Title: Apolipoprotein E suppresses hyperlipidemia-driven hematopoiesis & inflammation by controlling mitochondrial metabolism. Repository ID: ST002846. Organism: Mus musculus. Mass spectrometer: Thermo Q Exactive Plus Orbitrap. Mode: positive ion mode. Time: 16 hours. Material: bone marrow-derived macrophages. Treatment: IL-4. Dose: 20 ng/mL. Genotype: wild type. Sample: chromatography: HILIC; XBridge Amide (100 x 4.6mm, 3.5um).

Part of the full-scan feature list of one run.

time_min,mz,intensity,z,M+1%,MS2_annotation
11.86,331.1111,2.7e6,1,11,
11.89,205.0820,2.2e6,1,6,
11.89,216.9849,1.7e6,1,4,
12.05,146.1652,2.8e6,1,7,spermidine; C7H19N3 [M+H]+
12.08,123.0553,3.7e6,-,-,
12.17,664.1155,1.2e7,1,25,
12.17,686.0966,2.8e6,1,25,
12.19,64.0160,1.9e7,-,-,
12.19,123.0553,1.7e7,1,7,
12.19,83.0604,9.3e6,-,-,
12.19,132.1019,4.3e6,-,-,
12.19,325.0429,2.2e6,1,9,
12.22,608.0885,3.8e6,1,20,
12.22,625.1143,2.5e6,1,20,
12.22,630.0698,2.4e6,1,20,
12.25,146.1652,2.3e6,-,-,spermidine; C7H19N3 [M+H]+
12.31,146.0189,6.3e6,-,-,
12.36,104.9924,2.1e7,-,-,
12.36,132.1019,4.3e6,-,-,
12.51,123.0553,6.8e6,-,-,
12.51,122.0812,4.5e6,-,-,
12.51,615.1532,2.8e6,1,20,
12.51,164.9205,2.0e6,-,-,
12.51,156.0768,2.0e6,-,-,histidine; C6H9N3O2 [M+H]+
12.53,142.9386,4.9e6,-,-,
12.53,183.9651,3.4e6,-,-,
12.53,147.0764,2.9e6,1,5,C5H11N2O3+
12.53,118.0863,1.9e6,-,-,C5H12NO2+
12.56,309.1290,3.1e6,1,18,
12.56,293.0978,2.2e6,1,12,
12.56,158.9125,1.8e6,-,-,
12.56,257.9325,1.8e6,-,-,
12.62,353.9740,1.8e6,-,-,
12.65,170.0577,1.0e7,1,4,
12.65,290.0203,3.1e6,-,-,
12.68,212.0390,6.7e6,-,-,
12.70,212.0429,3.3e8,1,5,Phosphocreatine; C4H10N3O5P [M+H]+
12.70,132.0768,4.2e7,1,4,
12.70,423.0786,3.1e7,1,8,
12.70,634.1135,5.2e6,1,16,
12.70,213.0403,3.1e6,-,-,
12.73,234.0249,3.6e7,1,5,
12.73,156.0420,1.5e7,1,3,
12.73,83.0604,1.0e7,-,-,
12.73,216.0143,7.9e6,1,4,
12.73,445.0606,6.9e6,1,9,
12.73,249.9989,5.7e6,1,5,
12.73,81.0448,2.6e6,-,-,
12.73,367.0774,2.3e6,1,9,
12.73,656.0957,2.0e6,1,16,
12.76,90.0550,5.0e6,-,-,
12.79,114.0662,2.4e7,1,4,
12.79,64.0160,1.3e7,-,-,
12.79,123.0553,6.0e6,-,-,
12.79,237.9963,2.5e6,1,5,
12.81,129.1022,2.4e6,1,6,
12.81,178.0240,2.2e6,1,3,
12.84,105.0423,1.0e7,-,-,
12.84,584.0884,2.6e6,1,18,
12.87,104.9923,1.0e7,-,-,
12.90,146.0188,3.1e6,-,-,
12.93,186.9953,4.7e6,1,4,
12.93,120.9663,2.0e6,1,2,
12.98,83.0604,8.3e6,-,-,
13.07,81.0448,2.6e6,-,-,
13.10,105.0423,8.9e6,-,-,
13.10,185.9902,3.8e6,-,-,
13.10,205.0348,3.3e6,-,-,
13.12,142.0264,8.1e7,1,0,
13.12,164.0082,1.2e7,1,2,
13.12,283.0453,8.1e6,1,4,
13.12,305.0272,3.3e6,1,4,
13.12,143.0297,1.7e6,-,-,
13.18,64.0160,1.1e7,-,-,
13.18,83.0603,9.2e6,-,-,
13.18,105.0423,8.6e6,-,-,
13.18,132.1019,4.8e6,-,-,C6H14NO2+
13.18,90.0550,4.6e6,-,-,
13.18,118.0863,2.0e6,-,-,C5H12NO2+
13.24,64.0160,9.9e6,-,-,
13.24,83.0604,8.0e6,-,-,
13.24,428.0363,5.2e6,1,10,
13.32,146.0188,2.1e6,-,-,
13.41,203.1502,1.1e7,-,-,
13.41,105.0423,8.0e6,-,-,
13.41,146.1651,2.2e6,-,-,spermidine; C7H19N3 [M+H]+
13.43,198.0274,2.3e6,1,3,
13.52,90.0550,3.9e6,-,-,
13.69,165.0509,3.0e6,-,-,
13.72,64.0160,9.3e6,-,-,
13.72,399.1440,1.9e6,1,16,S-adenosyl-L-methionine; C15H22N6O5S [M+H]+
13.80,184.0732,1.4e8,1,5,C5H15NO4P+
13.80,206.0552,2.8e7,1,5,
13.80,222.0291,8.1e6,1,4,
13.80,367.1389,4.4e6,1,11,
13.86,90.0550,3.8e6,-,-,
13.97,83.0604,8.8e6,-,-,
14.11,105.0423,6.4e6,-,-,
14.26,90.0550,3.5e6,-,-,
14.46,165.0509,4.0e6,-,-,
14.46,146.1652,2.1e6,-,-,spermidine; C7H19N3 [M+H]+
14.54,83.0604,9.1e6,-,-,
14.57,133.0971,3.9e7,1,6,
14.57,116.0706,8.8e6,1,6,C5H10NO2+
14.62,260.1969,3.1e7,1,13,
14.62,165.0509,6.0e6,1,3,
14.62,246.1812,2.7e6,1,11,
14.65,175.1189,4.0e7,1,7,Arginine; C6H14N4O2 [M+H]+
14.65,508.0027,1.6e7,1,12,
14.65,115.0866,3.2e6,-,-,
14.65,525.0294,2.1e6,1,12,
14.65,357.2493,2.0e6,1,20,
14.65,529.9867,1.9e6,1,11,
14.65,186.0580,1.9e6,1,7,
14.74,130.0863,4.1e6,-,-,
14.74,123.0553,3.0e6,-,-,
14.76,189.1597,1.3e7,1,9,
14.76,81.0448,2.4e6,-,-,
14.79,64.0160,6.1e6,-,-,
14.79,114.0662,6.0e6,-,-,
14.85,64.0160,6.2e6,-,-,
14.87,146.1652,2.4e6,1,7,spermidine; C7H19N3 [M+H]+
14.93,130.0863,2.5e7,1,5,C6H12NO2+
14.93,129.1023,1.9e6,-,-,
14.96,147.1127,9.9e7,1,7,
14.98,613.1578,2.8e7,1,24,
14.98,132.1019,4.0e6,1,7,
14.98,90.0550,3.6e6,-,-,
15.04,161.1283,2.9e7,1,8,
15.04,144.1020,2.9e6,1,7,
15.12,146.1652,2.3e6,-,-,spermidine; C7H19N3 [M+H]+
15.15,64.0160,5.2e6,-,-,
15.29,105.0423,4.1e6,-,-,
15.32,64.0160,4.8e6,-,-,
15.38,309.1654,1.8e6,1,17,
15.41,83.0604,7.4e6,-,-,
15.41,502.0022,5.7e6,1,11,
15.41,165.0509,3.8e6,-,-,
15.49,64.0160,4.5e6,-,-,
15.55,175.1441,2.2e6,1,8,
15.60,64.0159,3.8e6,-,-,
15.60,132.1019,3.7e6,-,-,C6H14NO2+
15.63,90.0550,3.1e6,-,-,
15.69,133.0972,2.6e6,-,-,
15.72,114.0662,4.1e6,-,-,
15.72,105.0424,4.0e6,-,-,
15.72,165.0509,2.5e6,-,-,
15.95,114.0662,4.0e6,-,-,
15.95,165.0509,2.7e6,-,-,
15.95,483.9916,2.0e6,1,10,
16.24,165.0509,2.6e6,-,-,
16.27,132.1019,3.7e6,-,-,C6H14NO2+
16.27,64.0160,3.6e6,-,-,
16.27,90.0550,3.1e6,-,-,
16.27,81.0448,1.9e6,-,-,
16.30,83.0604,6.3e6,-,-,
16.35,114.0662,3.4e6,-,-,
16.47,64.0160,3.2e6,-,-,
16.56,132.1019,3.5e6,-,-,C6H14NO2+
16.56,165.0509,2.4e6,-,-,
16.79,64.0160,3.0e6,-,-,
16.82,90.0550,2.8e6,-,-,
16.85,64.0160,2.9e6,-,-,
16.93,64.0160,3.1e6,-,-,
16.96,132.1019,3.5e6,-,-,C6H14NO2+
17.13,83.0604,6.4e6,-,-,
17.13,90.0550,2.9e6,-,-,
17.19,132.1019,3.4e6,-,-,C6H14NO2+
17.19,114.0662,2.7e6,-,-,
17.36,90.0550,2.7e6,-,-,
17.36,165.0509,2.1e6,-,-,
17.39,64.0160,2.8e6,-,-,
17.45,90.0550,2.6e6,-,-,
17.89,64.0160,2.8e6,-,-,
17.89,114.0662,2.4e6,-,-,
17.92,105.0423,2.9e6,-,-,
18.03,64.0160,2.8e6,-,-,
18.03,90.0550,2.7e6,-,-,
18.03,114.0662,2.4e6,-,-,
18.03,79.9897,2.3e6,-,-,
18.12,81.0448,1.8e6,-,-,
18.15,165.0509,2.3e6,-,-,
18.21,64.0159,2.8e6,-,-,
18.24,105.0423,3.1e6,-,-,
18.26,83.0603,7.4e6,-,-,
18.26,64.0160,3.0e6,-,-,
18.61,79.9898,2.6e6,-,-,
18.64,105.0423,3.3e6,-,-,
18.67,83.0604,8.2e6,-,-,
18.73,79.9897,3.0e6,-,-,
18.84,105.0424,3.6e6,-,-,
